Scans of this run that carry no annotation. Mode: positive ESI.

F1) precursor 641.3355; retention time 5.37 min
- Large (33-100%): 131.074; 184.979; 190.119; 204.100; 211.131; 233.117; 233.190; 251.083; 300.069; 321.113; 324.205; 337.178; 343.191; 345.236; 347.210; 365.979; 389.885; 455.347; 509.105; 509.277; 530.217; 558.091; 597.331; 597.780; 615.878; 623.408; 627.404; 639.292

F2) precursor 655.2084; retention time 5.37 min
- Large (33-100%): 523.195; 524.193; 540.228; 550.224; 551.223; 553.213; 554.218; 568.232; 569.242; 611.250
- Medium (8-33%): 226.960; 326.201; 341.207; 343.205; 357.144; 360.204; 435.204; 444.222; 479.242; 492.202; 510.246; 518.195; 519.201; 519.240; 522.160; 540.277; 559.394; 603.413

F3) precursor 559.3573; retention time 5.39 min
- Large (33-100%): 133.087; 177.112; 277.217; 321.241; 447.257; 448.259
- Medium (8-33%): 121.066; 135.084; 147.081; 149.093; 165.090; 175.093; 178.116; 211.135; 221.137; 233.190; 234.188; 255.160; 259.203; 265.163; 267.168; 278.220; 279.158; 303.231; 322.240; 341.195; 359.207; 403.228

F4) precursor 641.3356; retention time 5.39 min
- Large (33-100%): 121.069; 133.081; 205.085; 233.068; 260.927; 285.116; 299.187; 327.189; 343.194; 346.816; 347.218; 357.207; 359.030; 373.859; 386.176; 400.041; 411.086; 538.981; 542.809; 545.301; 553.325; 557.230; 559.368; 560.376; 567.253; 597.329; 639.384; 639.419

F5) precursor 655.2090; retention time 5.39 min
- Large (33-100%): 523.195; 533.222; 539.225; 540.226; 541.237; 553.210; 554.211; 555.212; 568.234; 595.214
- Medium (8-33%): 133.104; 200.187; 206.924; 256.156; 260.015; 331.128; 400.180; 467.213; 518.198; 519.199; 523.023; 524.200; 525.204; 525.245; 549.211; 551.000; 555.259; 652.371

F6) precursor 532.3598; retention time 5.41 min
- Large (33-100%): 515.357
- Medium (8-33%): 133.085; 233.189; 234.193; 277.214; 321.243; 403.229; 516.360; 517.359
- Small (0-8%): 121.067; 122.066; 147.078; 165.091; 177.115; 221.137; 271.151; 404.237; 410.292

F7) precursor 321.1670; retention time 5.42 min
- Large (33-100%): 319.225
- Medium (8-33%): 183.075; 218.094; 237.136; 265.113; 276.178; 277.100; 301.214
- Small (0-8%): 128.063; 135.079; 138.047; 161.062; 189.040; 197.079; 203.067; 205.088; 207.052; 210.163; 231.058; 239.886; 254.081; 255.141; 266.980; 283.090; 286.135; 287.106; 289.109; 305.172

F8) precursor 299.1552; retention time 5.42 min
- Large (33-100%): 69.048; 97.962; 130.041; 135.083; 139.052; 143.003; 145.016; 164.082; 164.937; 166.079; 167.917; 171.031; 180.984; 189.042; 189.082; 196.083; 197.105; 233.071; 239.892; 258.247; 258.280; 260.095; 263.122; 277.095; 279.103; 282.237; 297.146; 297.239

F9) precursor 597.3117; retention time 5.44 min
- Large (33-100%): 301.175; 302.179
- Medium (8-33%): 120.988; 175.052; 205.048; 258.291; 259.944; 303.126; 307.149; 317.145; 321.178; 333.170; 341.206; 349.315; 388.718; 401.132; 463.176; 508.287; 514.226; 515.352; 522.086; 529.025; 554.293; 580.263; 582.216; 586.987; 587.793; 594.259

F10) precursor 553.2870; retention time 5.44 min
- Large (33-100%): 97.097; 147.082; 149.024; 183.075; 198.109; 232.094; 252.133; 277.148; 281.148; 288.939; 299.170; 301.172; 313.171; 321.184; 329.042; 368.901; 378.208; 378.677; 397.124; 403.328; 412.192; 431.152; 485.241; 529.240; 532.119; 551.252; 551.362

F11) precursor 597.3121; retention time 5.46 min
- Large (33-100%): 132.082; 166.037; 169.103; 175.112; 189.039; 233.072; 261.226; 262.150; 277.088; 301.174; 321.180; 321.683; 341.202; 367.216; 389.263; 395.211; 422.211; 441.276; 449.133; 523.257; 536.133; 543.258; 553.297; 554.313; 581.291; 589.375; 594.095; 595.801

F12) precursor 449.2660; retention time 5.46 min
- Large (33-100%): 97.122; 127.038; 131.931; 135.000; 140.076; 171.057; 173.075; 186.090; 189.049; 215.081; 263.136; 313.167; 337.152; 338.172; 339.168; 341.246; 352.169; 404.279; 430.681

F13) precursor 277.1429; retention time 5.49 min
- Large (33-100%): 95.087; 102.037; 112.026; 113.061; 116.034; 121.098; 143.003; 144.997; 145.017; 149.034; 149.131; 161.060; 162.975; 167.114; 179.173; 189.046; 190.044; 191.143; 199.102; 201.044; 209.158; 213.096; 217.159; 221.035; 233.074; 251.083; 255.039; 275.204

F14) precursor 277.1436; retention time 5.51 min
- Large (33-100%): 233.068
- Medium (8-33%): 73.937; 135.085; 139.049; 146.017; 152.062; 153.064; 174.072; 177.918; 181.115; 182.962; 189.039; 208.956; 218.934; 219.016; 220.941; 230.124; 231.137; 234.076; 237.172; 238.145; 259.082; 262.121; 265.074; 275.105; 275.195

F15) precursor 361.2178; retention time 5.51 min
- Large (33-100%): 189.110; 279.090; 315.874; 359.218
- Medium (8-33%): 197.133; 201.078; 217.200; 230.952; 236.878; 254.900; 269.029; 286.317; 300.072; 319.208; 358.201; 359.170

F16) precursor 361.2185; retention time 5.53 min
- Large (33-100%): 359.220
- Medium (8-33%): 130.159; 158.965; 165.090; 187.079; 192.107; 203.146; 226.954; 260.988; 282.166; 307.174; 319.054; 319.125; 319.958; 329.103; 329.135; 329.172; 341.154; 342.158

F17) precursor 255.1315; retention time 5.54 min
- Large (33-100%): 119.087; 131.977; 145.018; 152.059; 163.024; 170.956; 193.149; 195.137; 195.215; 197.071; 199.085; 207.056; 207.173; 209.045; 213.921; 231.133; 233.129; 237.227; 239.142; 239.208; 244.090; 251.082; 253.069

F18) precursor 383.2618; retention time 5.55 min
- Large (33-100%): 271.155
- Medium (8-33%): 121.065; 133.065; 165.094; 177.108; 272.157; 381.253; 383.266
- Small (0-8%): 111.003; 125.872; 133.083; 150.065; 161.132; 166.109; 183.094; 196.111; 209.114; 241.123; 251.141; 271.203; 274.998; 280.160; 282.244; 283.104; 298.811; 300.848; 364.248; 380.261

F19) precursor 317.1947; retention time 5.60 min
- Large (33-100%): 315.227
- Medium (8-33%): 201.134; 291.227; 301.216; 315.192
- Small (0-8%): 105.070; 109.099; 111.938; 118.911; 134.977; 152.948; 159.113; 175.152; 177.093; 199.070; 199.111; 201.080; 217.142; 227.142; 240.978; 241.197; 255.207; 255.890; 267.145; 288.121; 311.152; 315.097; 315.152

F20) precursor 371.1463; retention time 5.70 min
- Large (33-100%): 123.114; 209.085; 226.968; 233.256; 254.934; 261.200; 266.995; 293.214; 300.959; 306.213; 313.121; 315.188; 318.188; 322.276; 325.219; 327.200; 327.243; 327.725; 328.201; 328.237; 341.268; 343.651; 346.271; 355.062; 364.301; 367.224; 369.211; 369.252

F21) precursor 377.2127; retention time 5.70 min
- Large (33-100%): 133.102; 145.061; 147.118; 229.156; 255.965; 291.166; 293.220; 301.221; 313.121; 317.203; 319.221; 320.214; 326.890; 338.945; 343.190; 354.676; 360.286; 362.310; 375.207; 375.248

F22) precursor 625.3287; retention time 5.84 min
- Large (33-100%): 163.073; 215.134; 229.099; 248.123; 285.152; 333.246; 334.111; 335.210; 341.187; 368.025; 371.205; 377.747; 383.196; 387.894; 408.189; 432.220; 454.191; 472.706; 493.254; 511.305; 519.197; 520.931; 531.251; 556.886; 558.094; 563.154; 564.553; 579.915

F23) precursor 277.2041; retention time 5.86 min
- Large (33-100%): 96.086; 107.088; 121.102; 135.084; 135.120; 149.130; 158.055; 158.113; 175.148; 177.093; 177.971; 179.104; 181.122; 182.131; 183.121; 185.136; 209.154; 209.869; 218.198; 221.112; 240.071; 246.235; 247.130; 259.208; 262.001; 262.133; 273.183; 275.110

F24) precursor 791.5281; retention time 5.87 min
- Large (33-100%): 171.117; 197.104; 305.029; 315.276; 339.199; 340.195; 362.241; 371.170; 372.156; 374.221; 419.309; 422.244; 442.285; 462.178; 493.159; 517.154; 519.179; 524.128; 531.279; 579.288; 581.123; 644.465; 707.420; 725.316; 771.527; 777.614; 788.484; 789.525

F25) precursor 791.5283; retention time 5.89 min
- Large (33-100%): 193.157; 202.024; 209.022; 234.083; 275.120; 292.240; 335.280; 347.884; 355.178; 441.276; 455.192; 474.135; 475.176; 507.129; 542.251; 563.716; 624.151; 629.413; 642.334; 655.123; 656.473; 660.103; 722.377; 729.094; 731.342; 745.825; 753.896; 789.543

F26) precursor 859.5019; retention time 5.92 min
- Large (33-100%): 135.000; 158.962; 180.077; 387.122; 432.264; 439.276; 464.178; 499.214; 513.273; 519.120; 519.369; 520.849; 592.297; 617.294; 630.431; 644.788; 683.255; 701.129; 758.328; 772.301; 774.393; 782.850; 787.417; 817.314; 826.809; 837.492; 843.579; 855.584

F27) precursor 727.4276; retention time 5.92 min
- Large (33-100%): 145.109; 165.154; 170.087; 177.114; 184.940; 186.027; 373.013; 429.108; 457.162; 464.787; 464.873; 482.251; 487.250; 550.093; 574.316; 575.142; 595.327; 607.749; 643.353; 646.284; 650.485; 664.349; 667.173; 676.877; 725.330; 725.427; 725.471; 725.526

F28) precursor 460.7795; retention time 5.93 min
- Large (33-100%): 129.051; 150.090; 210.108; 255.128; 277.983; 280.884; 297.142; 309.280; 325.140; 328.991; 358.335; 367.060; 368.904; 377.136; 383.084; 383.158; 389.221; 402.280; 417.143; 417.294; 421.238; 424.221; 433.249; 437.235; 440.150; 452.284; 452.791; 454.207

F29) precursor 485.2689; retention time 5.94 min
- Large (33-100%): 123.083; 190.121; 199.123; 210.125; 212.129; 221.135; 232.126; 240.123; 245.821; 248.135; 255.150; 276.161; 298.179; 298.694; 304.191; 383.153; 401.159; 406.177; 411.231; 424.185; 442.199; 461.164; 474.294; 474.737; 474.800; 481.265; 482.811; 483.319

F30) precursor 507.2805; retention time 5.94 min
- Large (33-100%): 112.047; 128.081; 133.090; 153.964; 165.092; 177.113; 209.114; 218.999; 254.138; 255.144; 276.154; 371.167; 382.142; 411.222; 423.225; 435.169; 459.286; 481.696; 482.255; 487.303; 491.313; 496.341; 497.326; 504.293; 504.351; 504.407; 504.830; 505.311

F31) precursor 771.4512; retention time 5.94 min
- Large (33-100%): 121.106; 186.127; 199.098; 214.102; 222.143; 226.947; 242.014; 266.176; 288.918; 393.282; 430.940; 478.861; 539.058; 553.135; 597.495; 598.473; 629.387; 631.636; 693.475; 695.292; 697.554; 707.353; 715.539; 718.823; 731.546; 733.542; 769.530; 769.581

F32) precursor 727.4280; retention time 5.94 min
- Large (33-100%): 111.053; 197.098; 244.008; 248.207; 253.097; 286.087; 347.256; 390.332; 393.902; 412.243; 427.058; 493.136; 521.525; 571.453; 591.100; 647.159; 649.440; 650.282; 656.488; 658.794; 663.332; 667.347; 685.446; 708.261; 716.840; 723.504; 724.335; 725.437

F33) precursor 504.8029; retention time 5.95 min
- Large (33-100%): 121.071; 126.057; 133.084; 150.138; 166.099; 173.090; 188.106; 199.128; 205.090; 209.117; 221.141; 261.132; 280.937; 285.213; 295.696; 298.168; 341.190; 396.790; 431.788; 433.191; 433.249; 433.730; 461.151; 464.744; 493.841; 495.335; 496.314; 501.457

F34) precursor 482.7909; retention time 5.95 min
- Large (33-100%): 133.083; 166.086; 177.127; 188.102; 221.135; 233.067; 247.205; 248.211; 288.925; 309.193; 330.794; 335.217; 363.185; 388.160; 395.238; 407.232; 411.232; 411.730; 412.227; 412.720; 424.376; 432.160; 436.710; 461.224; 472.303; 474.296; 481.241; 481.268

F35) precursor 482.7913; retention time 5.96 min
- Large (33-100%): 121.063; 177.109; 182.096; 191.140; 199.126; 210.122; 216.180; 219.118; 221.135; 223.134; 232.127; 244.108; 247.212; 311.201; 363.173; 411.221; 411.725; 424.975; 457.232; 458.139; 460.189; 474.296; 474.801; 475.297; 476.308; 481.258
- Medium (8-33%): 243.126; 446.782

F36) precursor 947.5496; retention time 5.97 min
- Large (33-100%): 128.956; 140.072; 249.146; 263.921; 274.226; 287.152; 291.226; 371.160; 382.080; 426.071; 484.184; 539.118; 542.168; 598.030; 676.877; 681.207; 705.954; 711.092; 734.563; 768.368; 830.865; 833.086; 871.681; 878.209; 880.309; 943.636; 943.982; 944.630

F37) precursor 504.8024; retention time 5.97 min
- Large (33-100%): 144.071; 188.101; 253.151; 277.101; 389.169; 431.267; 433.244; 463.166; 494.339; 496.142; 496.803; 503.294
- Medium (8-33%): 163.114; 226.117; 233.134; 242.925; 263.172; 370.886; 382.117; 383.158; 393.855; 452.801; 464.251; 481.264; 496.309; 497.353; 497.821; 502.349

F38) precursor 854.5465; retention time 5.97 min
- Large (33-100%): 70.025; 133.087; 140.072; 147.084; 159.118; 164.122; 172.858; 226.950; 247.210; 262.920; 291.231; 300.027; 371.154; 408.869; 410.294; 532.173; 555.393; 581.104; 617.294; 627.158; 679.094; 773.416; 775.007; 795.580; 795.793; 840.415; 841.575; 851.365

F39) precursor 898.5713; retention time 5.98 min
- Large (33-100%): 133.086; 147.077; 163.071; 166.091; 177.114; 247.202; 251.157; 257.035; 268.186; 278.893; 288.945; 292.250; 371.161; 415.109; 555.867; 565.243; 571.216; 591.096; 599.730; 607.293; 659.413; 737.327; 796.894; 799.767; 817.752; 852.382; 871.416; 877.112

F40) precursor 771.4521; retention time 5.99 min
- Large (33-100%): 118.092; 133.070; 216.127; 226.952; 317.229; 320.877; 326.235; 362.313; 362.878; 362.923; 366.210; 414.157; 415.057; 429.162; 438.380; 440.145; 548.223; 566.436; 566.877; 572.849; 687.292; 693.221; 693.471; 707.345; 751.406; 757.227; 765.735; 767.511

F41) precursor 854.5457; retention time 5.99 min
- Large (33-100%): 119.091; 133.082; 147.082; 161.112; 165.095; 190.093; 193.135; 273.147; 274.227; 291.231; 300.920; 335.192; 370.143; 371.162; 435.231; 488.147; 497.158; 515.146; 529.816; 601.969; 640.253; 731.740; 735.680; 753.683; 773.432; 836.381; 842.522; 848.975

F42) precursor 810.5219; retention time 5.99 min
- Large (33-100%): 121.067; 131.071; 133.089; 177.109; 247.206; 281.117; 291.220; 293.244; 371.178; 436.927; 445.845; 498.272; 500.273; 511.170; 544.901; 548.260; 561.177; 563.773; 626.859; 631.151; 691.404; 729.400; 741.397; 753.388; 792.238; 795.546; 806.371; 807.615

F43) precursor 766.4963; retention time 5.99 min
- Large (33-100%): 150.104; 165.110; 166.099; 175.094; 188.940; 220.931; 220.955; 226.952; 247.206; 283.156; 291.227; 292.913; 299.259; 334.995; 357.146; 414.169; 441.301; 556.778; 560.470; 570.218; 679.037; 679.520; 690.165; 692.373; 701.354; 703.957; 764.323; 764.699

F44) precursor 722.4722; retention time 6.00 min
- Large (33-100%): 129.058; 133.089; 150.107; 177.114; 247.204; 273.150; 276.912; 277.220; 287.965; 289.209; 291.232; 297.169; 315.195; 367.216; 371.163; 373.174; 439.184; 441.085; 459.252; 477.060; 528.310; 570.137; 588.037; 655.362; 680.947; 682.438; 697.272; 720.367

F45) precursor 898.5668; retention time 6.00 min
- Large (33-100%): 117.093; 133.093; 158.965; 177.114; 226.962; 247.203; 268.112; 273.216; 291.237; 299.186; 411.012; 415.069; 458.327; 499.339; 512.278; 568.437; 634.024; 730.691; 881.580
- Medium (8-33%): 129.986; 149.145; 303.182; 552.784; 618.170; 741.229; 820.601; 825.493; 832.840

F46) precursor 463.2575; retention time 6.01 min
- Large (33-100%): 389.215; 389.722; 424.269; 452.278; 452.785; 460.794; 461.292
- Medium (8-33%): 121.066; 127.147; 131.072; 133.086; 155.099; 188.105; 217.103; 218.104; 229.047; 243.119; 243.151; 261.274; 271.151; 276.160; 292.263; 355.238; 363.179; 365.133; 407.197; 437.232; 445.307

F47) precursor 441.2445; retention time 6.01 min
- Large (33-100%): 102.067; 127.148; 133.086; 167.106; 188.105; 210.116; 218.121; 220.124; 265.167; 289.243; 307.072; 309.196; 311.201; 311.250; 323.191; 333.217; 367.207; 371.160; 372.156; 376.213; 388.086; 417.749; 430.276; 430.775; 438.252; 438.768; 438.826; 439.254

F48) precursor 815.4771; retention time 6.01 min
- Large (33-100%): 133.079; 171.104; 226.953; 240.175; 274.223; 292.256; 292.937; 303.137; 413.000; 456.224; 462.306; 523.308; 525.300; 542.919; 548.204; 567.308; 712.106; 729.400; 730.398; 737.501; 744.060; 762.409; 784.593; 795.551; 804.227; 808.876; 811.549; 812.560

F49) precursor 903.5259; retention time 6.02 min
- Large (33-100%): 173.085; 899.613; 900.612
- Medium (8-33%): 144.080; 152.064; 226.947; 229.069; 247.196; 248.211; 291.235; 301.193; 341.113; 356.920; 357.138; 416.140; 517.122; 523.741; 566.886; 625.464; 733.248; 765.122; 793.936; 822.699; 825.533; 828.755; 844.840; 895.823; 901.533

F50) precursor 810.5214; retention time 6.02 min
- Large (33-100%): 133.085; 219.128; 247.207; 291.234
- Medium (8-33%): 129.071; 134.072; 173.090; 177.114; 191.118; 202.191; 203.157; 221.138; 226.953; 227.172; 248.214; 253.148; 273.229; 285.270; 291.148; 292.238; 321.055; 571.235; 618.447; 740.270; 748.354; 793.521; 794.564; 808.301

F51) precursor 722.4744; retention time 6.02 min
- Large (33-100%): 121.067; 147.074; 158.020; 159.130; 209.120; 247.204; 255.156; 258.931; 270.977; 287.145; 339.237; 349.210; 381.213; 396.113; 465.280; 479.249; 500.723; 510.266; 522.785; 630.346; 631.756; 642.753; 671.864; 690.321; 702.405; 705.479; 706.470; 720.289

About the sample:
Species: Cyanobacteria
MS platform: maXis
Preparation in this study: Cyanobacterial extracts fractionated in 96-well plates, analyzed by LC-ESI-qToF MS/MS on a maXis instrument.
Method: LC-ESI-qToF MS/MS, maXis
Title: Cyanobacteria
Repository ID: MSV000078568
